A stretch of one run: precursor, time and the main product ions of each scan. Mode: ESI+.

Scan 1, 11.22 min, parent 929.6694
|| m/z (Th) || I ||
|| 117.0904 || 701 ||
|| 175.1336 || 813 ||
|| 186.1226 || 767 ||
|| 352.0752 || 753 ||
|| 389.2523 || 738 ||
|| 447.2964 || 777 ||
|| 505.3366 || 793 ||
|| 563.3765 || 969 ||
|| 601.5250 || 939 ||
|| 621.4214 || 804 ||
|| 679.4636 || 999 ||
|| 737.5051 || 775 ||
|| 738.5108 || 564 ||
|| 795.5463 || 966 ||

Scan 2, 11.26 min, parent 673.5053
|| m/z (Th) || I ||
|| 184.0726 || 225 ||
|| 319.2256 || 175 ||
|| 321.2406 || 36 ||
|| 337.2743 || 56 ||
|| 355.2850 || 92 ||
|| 409.3307 || 31 ||
|| 445.2932 || 78 ||
|| 446.2973 || 30 ||
|| 447.3097 || 27 ||
|| 549.4238 || 31 ||
|| 585.4487 || 89 ||
|| 587.4647 || 57 ||
|| 671.4990 || 41 ||
|| 673.5027 || 999 ||

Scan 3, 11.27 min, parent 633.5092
|| m/z (Th) || I ||
|| 175.1317 || 40 ||
|| 313.2750 || 57 ||
|| 321.2411 || 118 ||
|| 322.2452 || 45 ||
|| 323.2552 || 47 ||
|| 377.2637 || 68 ||
|| 549.4074 || 69 ||
|| 629.1028 || 57 ||
|| 629.7658 || 238 ||
|| 630.0479 || 57 ||
|| 630.0977 || 335 ||
|| 630.4379 || 75 ||
|| 631.4769 || 53 ||
|| 633.5056 || 999 ||

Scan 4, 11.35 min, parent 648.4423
|| m/z (Th) || I ||
|| 209.1123 || 16 ||
|| 293.2093 || 29 ||
|| 313.1986 || 15 ||
|| 351.2243 || 14 ||
|| 389.2547 || 19 ||
|| 409.2666 || 29 ||
|| 438.2906 || 20 ||
|| 447.2979 || 36 ||
|| 467.3077 || 22 ||
|| 496.3282 || 19 ||
|| 505.3345 || 27 ||
|| 563.3770 || 29 ||
|| 621.4215 || 24 ||
|| 648.4427 || 999 ||

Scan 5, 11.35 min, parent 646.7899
|| m/z (Th) || I ||
|| 209.1127 || 348 ||
|| 293.2109 || 420 ||
|| 355.2873 || 368 ||
|| 380.2473 || 371 ||
|| 389.2513 || 402 ||
|| 409.2694 || 635 ||
|| 409.7708 || 370 ||
|| 438.2876 || 392 ||
|| 447.2996 || 999 ||
|| 467.3061 || 633 ||
|| 496.3306 || 458 ||
|| 505.3332 || 479 ||
|| 563.3799 || 504 ||
|| 621.4254 || 607 ||

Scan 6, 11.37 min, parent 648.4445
|| m/z (Th) || I ||
|| 371.2426 || 14 ||
|| 380.2506 || 20 ||
|| 389.2524 || 23 ||
|| 409.2699 || 26 ||
|| 438.2903 || 25 ||
|| 438.7912 || 18 ||
|| 447.2971 || 38 ||
|| 467.3117 || 23 ||
|| 496.3307 || 17 ||
|| 505.3354 || 26 ||
|| 525.3555 || 17 ||
|| 563.3795 || 27 ||
|| 621.4219 || 25 ||
|| 648.4428 || 999 ||

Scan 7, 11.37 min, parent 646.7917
|| m/z (Th) || I ||
|| 117.0896 || 384 ||
|| 186.1231 || 403 ||
|| 209.1107 || 448 ||
|| 380.2454 || 548 ||
|| 380.7481 || 490 ||
|| 389.2513 || 623 ||
|| 409.2671 || 465 ||
|| 438.2901 || 742 ||
|| 447.2974 || 999 ||
|| 467.3098 || 400 ||
|| 496.3313 || 505 ||
|| 505.3341 || 694 ||
|| 563.3770 || 577 ||
|| 621.4212 || 706 ||

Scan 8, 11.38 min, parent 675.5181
|| m/z (Th) || I ||
|| 184.0733 || 302 ||
|| 291.1899 || 33 ||
|| 293.2065 || 101 ||
|| 319.2227 || 63 ||
|| 321.2406 || 48 ||
|| 337.2734 || 45 ||
|| 355.2882 || 41 ||
|| 383.3149 || 44 ||
|| 419.2787 || 58 ||
|| 447.3181 || 43 ||
|| 585.4492 || 66 ||
|| 587.4642 || 53 ||
|| 673.5040 || 999 ||
|| 675.5201 || 987 ||

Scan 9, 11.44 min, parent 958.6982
|| m/z (Th) || I ||
|| 117.0898 || 601 ||
|| 175.1313 || 559 ||
|| 186.1232 || 533 ||
|| 215.1450 || 455 ||
|| 233.1730 || 513 ||
|| 389.2545 || 486 ||
|| 447.2928 || 594 ||
|| 505.3357 || 889 ||
|| 563.3802 || 743 ||
|| 621.4201 || 869 ||
|| 679.4619 || 999 ||
|| 737.5073 || 879 ||
|| 795.5461 || 692 ||
|| 853.5911 || 629 ||

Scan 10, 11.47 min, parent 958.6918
|| m/z (Th) || I ||
|| 117.0908 || 698 ||
|| 175.1338 || 616 ||
|| 186.1243 || 647 ||
|| 389.2487 || 723 ||
|| 447.2915 || 703 ||
|| 505.3414 || 604 ||
|| 563.3769 || 702 ||
|| 621.4211 || 651 ||
|| 679.4590 || 999 ||
|| 737.5024 || 777 ||
|| 738.5101 || 476 ||
|| 795.5496 || 780 ||
|| 853.5892 || 573 ||
|| 911.6318 || 471 ||

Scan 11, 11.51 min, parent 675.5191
|| m/z (Th) || I ||
|| 184.0734 || 300 ||
|| 185.0761 || 33 ||
|| 263.1598 || 48 ||
|| 291.1943 || 41 ||
|| 293.2089 || 41 ||
|| 321.2392 || 67 ||
|| 337.2695 || 39 ||
|| 355.2886 || 39 ||
|| 383.3180 || 94 ||
|| 503.3765 || 47 ||
|| 559.4277 || 36 ||
|| 587.4682 || 49 ||
|| 673.5036 || 589 ||
|| 675.5184 || 999 ||

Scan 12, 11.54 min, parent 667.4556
|| m/z (Th) || I ||
|| 117.0935 || 31 ||
|| 175.1335 || 22 ||
|| 409.2683 || 38 ||
|| 438.2897 || 41 ||
|| 447.2956 || 27 ||
|| 467.3085 || 43 ||
|| 505.3392 || 24 ||
|| 525.3514 || 22 ||
|| 563.3774 || 22 ||
|| 621.4205 || 56 ||
|| 648.1060 || 23 ||
|| 648.4418 || 21 ||
|| 665.5244 || 23 ||
|| 667.4571 || 999 ||

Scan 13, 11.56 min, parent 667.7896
|| m/z (Th) || I ||
|| 175.1335 || 12 ||
|| 380.2446 || 14 ||
|| 383.3180 || 14 ||
|| 389.2500 || 20 ||
|| 409.2659 || 30 ||
|| 438.2893 || 27 ||
|| 447.2918 || 26 ||
|| 467.3137 || 22 ||
|| 496.3320 || 14 ||
|| 505.3377 || 14 ||
|| 525.3470 || 13 ||
|| 563.3724 || 20 ||
|| 621.4210 || 21 ||
|| 667.7898 || 999 ||

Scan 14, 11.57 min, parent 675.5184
|| m/z (Th) || I ||
|| 184.0735 || 139 ||
|| 293.2069 || 85 ||
|| 321.2416 || 67 ||
|| 337.2717 || 41 ||
|| 355.2833 || 31 ||
|| 383.3125 || 43 ||
|| 447.3090 || 55 ||
|| 448.3100 || 24 ||
|| 559.4425 || 30 ||
|| 560.4415 || 27 ||
|| 587.4709 || 32 ||
|| 607.4922 || 24 ||
|| 673.5024 || 224 ||
|| 675.5189 || 999 ||

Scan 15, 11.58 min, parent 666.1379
|| m/z (Th) || I ||
|| 175.1342 || 506 ||
|| 389.2498 || 859 ||
|| 409.2674 || 693 ||
|| 409.7709 || 509 ||
|| 438.2858 || 960 ||
|| 447.2962 || 679 ||
|| 467.3101 || 631 ||
|| 467.8106 || 633 ||
|| 505.3342 || 716 ||
|| 525.3453 || 495 ||
|| 563.3854 || 741 ||
|| 621.4198 || 780 ||
|| 663.5215 || 999 ||
|| 664.5189 || 569 ||

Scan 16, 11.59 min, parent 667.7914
|| m/z (Th) || I ||
|| 313.1975 || 17 ||
|| 380.2472 || 17 ||
|| 389.2543 || 15 ||
|| 409.2690 || 14 ||
|| 409.7716 || 14 ||
|| 438.2901 || 39 ||
|| 447.2977 || 25 ||
|| 467.3050 || 19 ||
|| 467.8133 || 14 ||
|| 496.3328 || 18 ||
|| 505.3362 || 18 ||
|| 525.3502 || 18 ||
|| 621.4158 || 19 ||
|| 667.7905 || 999 ||

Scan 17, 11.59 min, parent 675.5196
|| m/z (Th) || I ||
|| 184.0727 || 64 ||
|| 293.2088 || 48 ||
|| 321.2397 || 119 ||
|| 322.2470 || 33 ||
|| 355.2872 || 46 ||
|| 383.3157 || 30 ||
|| 419.2796 || 33 ||
|| 447.3118 || 62 ||
|| 559.4345 || 24 ||
|| 561.4515 || 23 ||
|| 587.4692 || 77 ||
|| 588.4705 || 31 ||
|| 673.5041 || 177 ||
|| 675.5186 || 999 ||

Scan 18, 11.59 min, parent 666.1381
|| m/z (Th) || I ||
|| 117.0898 || 459 ||
|| 371.2436 || 464 ||
|| 380.2451 || 532 ||
|| 389.2505 || 591 ||
|| 409.2673 || 999 ||
|| 409.7706 || 515 ||
|| 438.2902 || 800 ||
|| 447.2933 || 926 ||
|| 467.3068 || 505 ||
|| 496.3301 || 706 ||
|| 505.3393 || 495 ||
|| 563.3817 || 585 ||
|| 621.4224 || 505 ||
|| 663.5178 || 633 ||

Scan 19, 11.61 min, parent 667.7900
|| m/z (Th) || I ||
|| 117.0905 || 13 ||
|| 313.1978 || 16 ||
|| 380.2460 || 15 ||
|| 389.2518 || 18 ||
|| 409.2668 || 17 ||
|| 438.2888 || 16 ||
|| 447.2949 || 22 ||
|| 467.3064 || 21 ||
|| 496.3317 || 17 ||
|| 496.8321 || 14 ||
|| 505.3371 || 19 ||
|| 563.3795 || 15 ||
|| 621.4225 || 25 ||
|| 667.7892 || 999 ||

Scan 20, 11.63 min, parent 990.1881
|| m/z (Th) || I ||
|| 99.0807 || 24 ||
|| 157.1192 || 27 ||
|| 175.1311 || 22 ||
|| 215.1452 || 20 ||
|| 505.3405 || 26 ||
|| 563.3807 || 26 ||
|| 621.4130 || 27 ||
|| 679.4633 || 27 ||
|| 737.5052 || 34 ||
|| 738.5139 || 20 ||
|| 795.5576 || 29 ||
|| 969.6721 || 21 ||
|| 988.6685 || 100 ||
|| 990.1910 || 999 ||

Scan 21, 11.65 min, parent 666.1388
|| m/z (Th) || I ||
|| 117.0903 || 475 ||
|| 380.2450 || 528 ||
|| 389.2496 || 680 ||
|| 409.2669 || 992 ||
|| 409.7653 || 438 ||
|| 438.2879 || 999 ||
|| 447.2948 || 883 ||
|| 467.3098 || 770 ||
|| 496.3316 || 733 ||
|| 496.8341 || 501 ||
|| 505.3355 || 791 ||
|| 525.3528 || 544 ||
|| 563.3781 || 696 ||
|| 621.4207 || 825 ||

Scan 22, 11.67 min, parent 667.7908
|| m/z (Th) || I ||
|| 175.1324 || 13 ||
|| 380.2482 || 20 ||
|| 389.2539 || 22 ||
|| 409.2665 || 25 ||
|| 438.2886 || 21 ||
|| 438.7892 || 15 ||
|| 447.2946 || 29 ||
|| 467.3122 || 25 ||
|| 496.3294 || 19 ||
|| 505.3380 || 21 ||
|| 525.3539 || 15 ||
|| 563.3799 || 22 ||
|| 621.4233 || 19 ||
|| 667.7908 || 999 ||

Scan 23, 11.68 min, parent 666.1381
|| m/z (Th) || I ||
|| 175.1322 || 340 ||
|| 351.2234 || 363 ||
|| 380.2473 || 503 ||
|| 389.2513 || 557 ||
|| 409.2660 || 682 ||
|| 438.2873 || 912 ||
|| 447.2919 || 999 ||
|| 467.3091 || 641 ||
|| 467.8104 || 511 ||
|| 496.3338 || 429 ||
|| 505.3373 || 699 ||
|| 525.3536 || 483 ||
|| 563.3773 || 659 ||
|| 621.4178 || 704 ||

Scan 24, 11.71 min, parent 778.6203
|| m/z (Th) || I ||
|| 124.0874 || 26 ||
|| 184.0732 || 107 ||
|| 577.4446 || 22 ||
|| 775.5444 || 23 ||
|| 778.6217 || 999 ||

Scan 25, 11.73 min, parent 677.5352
|| m/z (Th) || I ||
|| 184.0726 || 110 ||
|| 293.2080 || 51 ||
|| 321.2422 || 88 ||
|| 323.2595 || 48 ||
|| 355.2869 || 43 ||
|| 383.3204 || 38 ||
|| 421.2946 || 32 ||
|| 447.3092 || 27 ||
|| 567.5064 || 32 ||
|| 587.4658 || 76 ||
|| 588.4740 || 30 ||
|| 589.4855 || 58 ||
|| 675.5182 || 848 ||
|| 677.5350 || 999 ||

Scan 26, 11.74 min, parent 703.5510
|| m/z (Th) || I ||
|| 184.0714 || 47 ||
|| 293.2083 || 38 ||
|| 319.2247 || 117 ||
|| 383.3217 || 25 ||
|| 409.3374 || 30 ||
|| 419.2777 || 43 ||
|| 421.2878 || 37 ||
|| 445.3094 || 34 ||
|| 613.4783 || 52 ||
|| 614.4847 || 26 ||
|| 615.4960 || 39 ||
|| 616.5051 || 23 ||
|| 701.5353 || 999 ||
|| 703.5493 || 746 ||

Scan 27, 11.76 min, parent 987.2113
|| m/z (Th) || I ||
|| 117.0925 || 634 ||
|| 157.1020 || 482 ||
|| 157.1209 || 480 ||
|| 233.1778 || 581 ||
|| 447.2959 || 929 ||
|| 505.3365 || 651 ||
|| 563.3744 || 751 ||
|| 621.4193 || 999 ||
|| 679.4687 || 808 ||
|| 737.5045 || 589 ||
|| 795.5410 || 629 ||
|| 853.5898 || 701 ||
|| 911.6329 || 460 ||
|| 987.2094 || 512 ||

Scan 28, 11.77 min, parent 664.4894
|| m/z (Th) || I ||
|| 389.2526 || 819 ||
|| 409.2707 || 573 ||
|| 409.7708 || 661 ||
|| 438.2894 || 907 ||
|| 447.2929 || 960 ||
|| 467.3068 || 617 ||
|| 495.2672 || 667 ||
|| 496.3285 || 775 ||
|| 496.8363 || 548 ||
|| 505.3350 || 757 ||
|| 551.3299 || 789 ||
|| 563.3771 || 540 ||
|| 621.4222 || 999 ||
|| 661.5381 || 853 ||

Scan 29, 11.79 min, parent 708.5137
|| m/z (Th) || I ||
|| 439.2065 || 92 ||
|| 495.2669 || 559 ||
|| 496.2697 || 170 ||
|| 551.3318 || 832 ||
|| 552.3345 || 344 ||
|| 553.3392 || 76 ||
|| 607.3927 || 999 ||
|| 608.3967 || 448 ||
|| 609.4008 || 97 ||
|| 663.4555 || 942 ||
|| 664.4603 || 503 ||
|| 665.4642 || 108 ||
|| 705.5517 || 59 ||
|| 708.5145 || 48 ||

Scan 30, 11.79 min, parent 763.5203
|| m/z (Th) || I ||
|| 97.0767 || 21 ||
|| 101.0713 || 999 ||
|| 102.0744 || 58 ||
|| 120.9670 || 19 ||
|| 164.0089 || 52 ||
|| 184.0736 || 29 ||
|| 599.5116 || 21 ||
|| 621.4858 || 46 ||
|| 622.4902 || 15 ||
|| 623.5037 || 265 ||
|| 624.5061 || 101 ||
|| 625.5115 || 19 ||
|| 663.4540 || 21 ||
|| 719.4656 || 31 ||

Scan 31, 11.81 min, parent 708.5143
|| m/z (Th) || I ||
|| 439.2026 || 145 ||
|| 495.2675 || 710 ||
|| 496.2707 || 208 ||
|| 551.3309 || 949 ||
|| 552.3328 || 377 ||
|| 553.3406 || 75 ||
|| 607.3923 || 999 ||
|| 608.3947 || 463 ||
|| 609.3990 || 85 ||
|| 663.4556 || 973 ||
|| 664.4597 || 463 ||
|| 665.4607 || 112 ||
|| 705.5575 || 43 ||
|| 708.5134 || 52 ||

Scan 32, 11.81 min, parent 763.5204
|| m/z (Th) || I ||
|| 59.0631 || 15 ||
|| 101.0713 || 999 ||
|| 102.0746 || 74 ||
|| 164.0092 || 24 ||
|| 313.2735 || 14 ||
|| 599.5077 || 19 ||
|| 600.5109 || 19 ||
|| 621.4752 || 28 ||
|| 622.4935 || 20 ||
|| 623.5062 || 269 ||
|| 624.5056 || 102 ||
|| 625.5120 || 29 ||
|| 719.4652 || 13 ||
|| 763.5109 || 20 ||

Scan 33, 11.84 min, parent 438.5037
|| m/z (Th) || I ||
|| 436.4821 || 102 ||
|| 438.5042 || 999 ||

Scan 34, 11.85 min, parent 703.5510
|| m/z (Th) || I ||
|| 184.0733 || 45 ||
|| 319.2243 || 131 ||
|| 320.2291 || 45 ||
|| 321.2400 || 66 ||
|| 383.3156 || 98 ||
|| 409.3323 || 37 ||
|| 445.2962 || 69 ||
|| 495.2629 || 57 ||
|| 551.3337 || 60 ||
|| 607.3990 || 49 ||
|| 613.4801 || 66 ||
|| 615.4963 || 45 ||
|| 701.5358 || 999 ||
|| 703.5505 || 895 ||

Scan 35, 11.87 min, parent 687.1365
|| m/z (Th) || I ||
|| 380.2469 || 40 ||
|| 389.2514 || 27 ||
|| 409.2682 || 19 ||
|| 438.2903 || 22 ||
|| 447.2905 || 20 ||
|| 467.3105 || 24 ||
|| 505.3386 || 26 ||
|| 525.3507 || 20 ||
|| 525.8506 || 19 ||
|| 563.3884 || 22 ||
|| 621.4241 || 25 ||
|| 679.4641 || 22 ||
|| 685.4387 || 127 ||
|| 687.1371 || 999 ||

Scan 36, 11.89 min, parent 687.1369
|| m/z (Th) || I ||
|| 380.2435 || 24 ||
|| 409.2701 || 28 ||
|| 438.2856 || 20 ||
|| 438.7908 || 15 ||
|| 447.2901 || 19 ||
|| 467.3076 || 28 ||
|| 496.3335 || 17 ||
|| 505.3322 || 20 ||
|| 525.3469 || 16 ||
|| 563.3785 || 14 ||
|| 621.4210 || 14 ||
|| 679.4650 || 17 ||
|| 685.4390 || 52 ||
|| 687.1379 || 999 ||

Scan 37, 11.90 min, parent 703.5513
|| m/z (Th) || I ||
|| 293.2056 || 46 ||
|| 295.2259 || 28 ||
|| 319.2248 || 48 ||
|| 321.2433 || 57 ||
|| 383.3164 || 41 ||
|| 445.2964 || 32 ||
|| 447.3050 || 43 ||
|| 564.4803 || 23 ||
|| 593.5180 || 27 ||
|| 613.4838 || 49 ||
|| 615.4982 || 69 ||
|| 701.4190 || 25 ||
|| 701.5340 || 623 ||
|| 703.5493 || 999 ||

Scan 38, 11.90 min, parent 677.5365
|| m/z (Th) || I ||
|| 184.0730 || 252 ||
|| 380.2474 || 190 ||
|| 389.2487 || 112 ||
|| 409.2632 || 105 ||
|| 409.7730 || 108 ||
|| 438.2897 || 188 ||
|| 447.2922 || 228 ||
|| 467.3121 || 307 ||
|| 467.8087 || 99 ||
|| 496.3336 || 140 ||
|| 525.3495 || 115 ||
|| 554.3654 || 99 ||
|| 675.5187 || 822 ||
|| 677.5333 || 999 ||

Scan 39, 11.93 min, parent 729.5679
|| m/z (Th) || I ||
|| 184.0731 || 57 ||
|| 319.2259 || 65 ||
|| 321.2387 || 48 ||
|| 445.2849 || 44 ||
|| 447.3102 || 82 ||
|| 639.4974 || 53 ||
|| 641.5116 || 41 ||
|| 685.4416 || 131 ||
|| 686.4417 || 81 ||
|| 686.8021 || 68 ||
|| 687.1374 || 64 ||
|| 687.4471 || 43 ||
|| 727.5499 || 679 ||
|| 729.5659 || 999 ||

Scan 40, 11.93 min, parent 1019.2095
|| m/z (Th) || I ||
|| 117.0913 || 19 ||
|| 186.1252 || 21 ||
|| 389.2506 || 19 ||
|| 505.3305 || 18 ||
|| 563.3762 || 22 ||
|| 621.4224 || 31 ||
|| 679.4634 || 29 ||
|| 737.4905 || 16 ||
|| 795.5538 || 39 ||
|| 796.5554 || 17 ||
|| 853.5810 || 16 ||
|| 854.5920 || 24 ||
|| 1017.6868 || 115 ||
|| 1019.2104 || 999 ||

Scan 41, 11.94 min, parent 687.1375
|| m/z (Th) || I ||
|| 380.2447 || 21 ||
|| 389.2498 || 15 ||
|| 409.2668 || 29 ||
|| 438.2882 || 25 ||
|| 447.2949 || 25 ||
|| 467.3091 || 24 ||
|| 496.3302 || 22 ||
|| 505.3358 || 20 ||
|| 525.3569 || 16 ||
|| 563.3812 || 15 ||
|| 621.4172 || 19 ||
|| 679.4632 || 23 ||
|| 685.4384 || 24 ||
|| 687.1375 || 999 ||

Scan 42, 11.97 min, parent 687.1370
|| m/z (Th) || I ||
|| 380.2452 || 23 ||
|| 389.2498 || 20 ||
|| 409.2679 || 27 ||
|| 438.2903 || 35 ||
|| 438.7903 || 20 ||
|| 447.2956 || 32 ||
|| 467.3128 || 28 ||
|| 496.3286 || 23 ||
|| 505.3374 || 21 ||
|| 525.3533 || 20 ||
|| 621.4219 || 19 ||
|| 679.4630 || 22 ||
|| 685.4424 || 21 ||
|| 687.1374 || 999 ||

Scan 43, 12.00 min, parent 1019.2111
|| m/z (Th) || I ||
|| 87.0453 || 14 ||
|| 186.1257 || 14 ||
|| 505.3299 || 19 ||
|| 563.3760 || 18 ||
|| 621.4212 || 21 ||
|| 737.5037 || 28 ||
|| 738.5035 || 15 ||
|| 795.5510 || 23 ||
|| 853.5815 || 14 ||
|| 854.5972 || 14 ||
|| 1016.2383 || 15 ||
|| 1016.7389 || 14 ||
|| 1017.6853 || 18 ||
|| 1019.2107 || 999 ||

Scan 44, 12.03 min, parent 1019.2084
|| m/z (Th) || I ||
|| 99.0791 || 18 ||
|| 175.1342 || 13 ||
|| 215.1421 || 15 ||
|| 389.2545 || 14 ||
|| 447.2904 || 13 ||
|| 505.3383 || 13 ||
|| 563.3757 || 16 ||
|| 621.4244 || 17 ||
|| 679.4604 || 23 ||
|| 737.4893 || 20 ||
|| 795.5485 || 20 ||
|| 853.5836 || 18 ||
|| 1016.7245 || 14 ||
|| 1019.2122 || 999 ||

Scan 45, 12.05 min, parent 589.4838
|| m/z (Th) || I ||
|| 327.2646 || 43 ||
|| 397.3326 || 58 ||
|| 453.3925 || 46 ||
|| 475.3792 || 60 ||
|| 589.4800 || 999 ||

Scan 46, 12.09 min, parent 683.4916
|| m/z (Th) || I ||
|| 380.2464 || 360 ||
|| 389.2535 || 484 ||
|| 409.2663 || 611 ||
|| 438.2905 || 501 ||
|| 438.7902 || 731 ||
|| 447.2958 || 509 ||
|| 467.3059 || 387 ||
|| 467.8075 || 361 ||
|| 496.3295 || 506 ||
|| 496.8322 || 424 ||
|| 505.3310 || 365 ||
|| 615.4983 || 999 ||
|| 616.4989 || 570 ||
|| 621.4210 || 332 ||

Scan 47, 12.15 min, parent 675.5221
|| m/z (Th) || I ||
|| 127.0421 || 46 ||
|| 184.0731 || 192 ||
|| 381.2985 || 51 ||
|| 393.2570 || 73 ||
|| 409.2700 || 69 ||
|| 419.2819 || 52 ||
|| 447.2945 || 67 ||
|| 496.3342 || 48 ||
|| 496.8344 || 50 ||
|| 549.4864 || 130 ||
|| 550.4921 || 54 ||
|| 571.4693 || 138 ||
|| 572.4737 || 73 ||
|| 675.5193 || 999 ||

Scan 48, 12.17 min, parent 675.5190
|| m/z (Th) || I ||
|| 108.0877 || 67 ||
|| 181.0834 || 97 ||
|| 184.0745 || 244 ||
|| 389.2481 || 54 ||
|| 409.2802 || 42 ||
|| 419.2728 || 51 ||
|| 438.2842 || 63 ||
|| 447.2984 || 45 ||
|| 467.8094 || 52 ||
|| 495.4450 || 48 ||
|| 549.4875 || 141 ||
|| 571.4694 || 119 ||
|| 572.4714 || 53 ||
|| 675.5187 || 999 ||

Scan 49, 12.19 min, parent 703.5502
|| m/z (Th) || I ||
|| 293.2105 || 36 ||
|| 321.2409 || 131 ||
|| 322.2434 || 32 ||
|| 383.3132 || 40 ||
|| 409.2674 || 32 ||
|| 411.3489 || 22 ||
|| 447.3078 || 93 ||
|| 448.3127 || 35 ||
|| 575.5065 || 21 ||
|| 615.4962 || 54 ||
|| 616.5041 || 28 ||
|| 679.4675 || 27 ||
|| 701.5341 || 125 ||
|| 703.5515 || 999 ||

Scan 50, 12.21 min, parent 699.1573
|| m/z (Th) || I ||
|| 321.2412 || 940 ||
|| 380.2466 || 540 ||
|| 383.3154 || 906 ||
|| 389.2496 || 598 ||
|| 409.2703 || 904 ||
|| 438.2880 || 708 ||
|| 438.7894 || 426 ||
|| 447.3003 || 676 ||
|| 467.3084 || 784 ||
|| 467.8149 || 430 ||
|| 496.3311 || 999 ||
|| 525.3536 || 536 ||
|| 575.4985 || 637 ||
|| 615.4972 || 710 ||

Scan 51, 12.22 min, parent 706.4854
|| m/z (Th) || I ||
|| 293.2076 || 28 ||
|| 321.2405 || 56 ||
|| 380.2464 || 23 ||
|| 383.3165 || 26 ||
|| 438.2900 || 29 ||
|| 447.2997 || 42 ||
|| 449.3243 || 27 ||
|| 467.3084 || 32 ||
|| 496.3307 || 27 ||
|| 615.5018 || 29 ||
|| 679.4621 || 29 ||
|| 703.5508 || 430 ||
|| 704.5532 || 216 ||
|| 706.4844 || 999 ||

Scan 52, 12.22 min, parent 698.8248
|| m/z (Th) || I ||
|| 117.0924 || 391 ||
|| 321.2428 || 412 ||
|| 380.2489 || 412 ||
|| 383.3153 || 716 ||
|| 389.2540 || 659 ||
|| 409.2664 || 645 ||
|| 409.7729 || 360 ||
|| 411.3517 || 538 ||
|| 438.2874 || 999 ||
|| 447.3011 || 714 ||
|| 467.3130 || 782 ||
|| 496.3306 || 676 ||
|| 525.3496 || 509 ||
|| 554.3735 || 351 ||

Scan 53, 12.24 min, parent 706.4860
|| m/z (Th) || I ||
|| 293.2084 || 36 ||
|| 321.2390 || 42 ||
|| 389.2534 || 21 ||
|| 419.2787 || 20 ||
|| 438.2879 || 28 ||
|| 447.2963 || 30 ||
|| 449.3227 || 28 ||
|| 467.3106 || 30 ||
|| 496.3323 || 27 ||
|| 615.4977 || 28 ||
|| 621.4152 || 22 ||
|| 703.5510 || 409 ||
|| 704.5533 || 214 ||
|| 706.4852 || 999 ||

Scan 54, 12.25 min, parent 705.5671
|| m/z (Th) || I ||
|| 293.2061 || 71 ||
|| 321.2411 || 75 ||
|| 383.3162 || 36 ||
|| 409.2671 || 35 ||
|| 419.2771 || 32 ||
|| 438.2915 || 64 ||
|| 447.3001 || 58 ||
|| 467.3131 || 48 ||
|| 496.3338 || 45 ||
|| 615.4963 || 38 ||
|| 621.4195 || 36 ||
|| 679.4622 || 37 ||
|| 703.5504 || 999 ||
|| 705.5651 || 743 ||

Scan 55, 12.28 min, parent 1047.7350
|| m/z (Th) || I ||
|| 215.1419 || 33 ||
|| 389.2567 || 40 ||
|| 447.2894 || 40 ||
|| 563.3835 || 29 ||
|| 621.4133 || 29 ||
|| 679.4520 || 46 ||
|| 737.5239 || 31 ||
|| 1045.2526 || 44 ||
|| 1045.7517 || 29 ||
|| 1047.7272 || 999 ||

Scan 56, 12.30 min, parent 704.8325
|| m/z (Th) || I ||
|| 321.2390 || 742 ||
|| 380.2446 || 614 ||
|| 389.2503 || 525 ||
|| 409.2684 || 957 ||
|| 438.2887 || 999 ||
|| 438.7881 || 561 ||
|| 447.2989 || 837 ||
|| 467.3059 || 606 ||
|| 496.3295 || 655 ||
|| 505.3369 || 615 ||
|| 525.3528 || 547 ||
|| 615.4938 || 552 ||
|| 621.4185 || 524 ||
|| 679.4594 || 565 ||

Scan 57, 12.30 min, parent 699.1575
|| m/z (Th) || I ||
|| 351.2250 || 339 ||
|| 380.2471 || 552 ||
|| 389.2528 || 387 ||
|| 409.2667 || 788 ||
|| 409.7719 || 337 ||
|| 438.2885 || 999 ||
|| 438.7921 || 378 ||
|| 447.2939 || 583 ||
|| 467.3064 || 720 ||
|| 467.8136 || 359 ||
|| 496.3309 || 622 ||
|| 496.8297 || 340 ||
|| 505.3348 || 330 ||
|| 525.3511 || 424 ||

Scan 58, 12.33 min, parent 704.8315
|| m/z (Th) || I ||
|| 321.2389 || 608 ||
|| 380.2459 || 525 ||
|| 389.2528 || 541 ||
|| 409.2664 || 605 ||
|| 438.2874 || 999 ||
|| 438.7902 || 541 ||
|| 447.2967 || 984 ||
|| 467.3075 || 838 ||
|| 496.3317 || 591 ||
|| 505.3323 || 653 ||
|| 525.3508 || 512 ||
|| 554.3724 || 493 ||
|| 621.4196 || 751 ||
|| 679.4641 || 911 ||

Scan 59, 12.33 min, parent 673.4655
|| m/z (Th) || I ||
|| 183.1792 || 53 ||
|| 184.0717 || 125 ||
|| 383.3078 || 125 ||
|| 384.3215 || 62 ||
|| 405.2959 || 98 ||
|| 433.3277 || 60 ||
|| 439.3794 || 119 ||
|| 603.5020 || 87 ||
|| 605.4762 || 999 ||
|| 606.4787 || 471 ||
|| 607.5024 || 71 ||

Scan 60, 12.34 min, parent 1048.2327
|| m/z (Th) || I ||
|| 175.1324 || 18 ||
|| 206.1431 || 28 ||
|| 215.1428 || 27 ||
|| 233.1765 || 21 ||
|| 505.3331 || 25 ||
|| 621.4308 || 17 ||
|| 622.4159 || 19 ||
|| 679.4636 || 23 ||
|| 738.5016 || 20 ||
|| 795.5624 || 25 ||
|| 853.5859 || 26 ||
|| 911.6284 || 23 ||
|| 1045.7415 || 19 ||
|| 1048.2324 || 999 ||

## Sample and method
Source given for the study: food metagenome
Acquired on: maXis
Preparation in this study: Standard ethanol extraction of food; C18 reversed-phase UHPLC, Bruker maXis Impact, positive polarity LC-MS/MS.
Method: C18 RP-UHPLC, maXis Impact, positive LC-MS/MS
Material: Cucumber_cooked_fat_added_in_cooking
Extract: ethanol
Data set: GFOP - Food - Plate13 complex
